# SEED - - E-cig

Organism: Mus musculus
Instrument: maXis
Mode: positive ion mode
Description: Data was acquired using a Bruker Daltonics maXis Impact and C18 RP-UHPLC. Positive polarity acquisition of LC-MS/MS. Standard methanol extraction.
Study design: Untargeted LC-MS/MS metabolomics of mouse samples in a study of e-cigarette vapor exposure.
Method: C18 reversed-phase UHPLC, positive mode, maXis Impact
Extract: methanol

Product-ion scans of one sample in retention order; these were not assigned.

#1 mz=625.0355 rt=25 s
dominant (above 50% of base peak):
622.029
major (15-50%):
623.032
minor (4-15%):
540.006

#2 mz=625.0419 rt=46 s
dominant (above 50% of base peak):
622.029
major (15-50%):
623.032
minor (4-15%):
477.989, 540.006, 558.016

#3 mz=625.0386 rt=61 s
dominant (above 50% of base peak):
622.029
major (15-50%):
623.033
minor (4-15%):
477.989, 540.006, 558.017

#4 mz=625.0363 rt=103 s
dominant (above 50% of base peak):
622.029
major (15-50%):
623.032
minor (4-15%):
477.989, 540.006, 558.017

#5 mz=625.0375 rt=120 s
dominant (above 50% of base peak):
622.029
major (15-50%):
623.032
minor (4-15%):
540.006

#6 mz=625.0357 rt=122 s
dominant (above 50% of base peak):
622.029
major (15-50%):
623.032
minor (4-15%):
477.989, 540.006, 558.017

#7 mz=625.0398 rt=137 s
dominant (above 50% of base peak):
622.029
major (15-50%):
623.032
minor (4-15%):
477.989, 540.006

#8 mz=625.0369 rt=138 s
dominant (above 50% of base peak):
622.029
major (15-50%):
623.031
minor (4-15%):
477.988, 540.005, 558.017

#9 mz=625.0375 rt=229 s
dominant (above 50% of base peak):
622.029
major (15-50%):
623.032
minor (4-15%):
477.989, 540.006, 558.017

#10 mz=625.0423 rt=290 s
dominant (above 50% of base peak):
622.029
major (15-50%):
623.032
minor (4-15%):
477.990, 540.006, 558.017

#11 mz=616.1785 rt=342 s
dominant (above 50% of base peak):
540.007, 616.179
major (15-50%):
351.959, 393.970, 413.973, 415.974, 475.989, 477.988, 557.162, 558.007

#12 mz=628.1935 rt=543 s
dominant (above 50% of base peak):
223.062, 355.069
major (15-50%):
225.042, 281.049, 285.009, 299.061, 356.072, 357.069, 359.027, 371.101

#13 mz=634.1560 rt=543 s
dominant (above 50% of base peak):
634.151
major (15-50%):
358.061
minor (4-15%):
225.056, 285.014, 287.008, 356.071, 357.069

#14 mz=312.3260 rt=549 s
dominant (above 50% of base peak):
312.325
minor (4-15%):
116.108

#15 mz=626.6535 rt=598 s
dominant (above 50% of base peak):
623.031, 624.035
major (15-50%):
541.012
minor (4-15%):
190.902, 456.994, 478.986, 540.016, 542.016, 559.017, 625.041

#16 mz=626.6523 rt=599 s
dominant (above 50% of base peak):
623.033, 624.032
minor (4-15%):
190.901, 478.991, 540.005, 541.011, 542.012, 559.017, 622.031, 625.035

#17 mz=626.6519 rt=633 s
dominant (above 50% of base peak):
623.031, 624.035
minor (4-15%):
190.901, 393.969, 394.968, 477.987, 540.002, 541.011, 542.008, 625.035

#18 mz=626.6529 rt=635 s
dominant (above 50% of base peak):
623.033, 624.033
major (15-50%):
541.004
minor (4-15%):
190.901, 477.003, 478.998, 540.006, 542.018, 559.020, 625.032
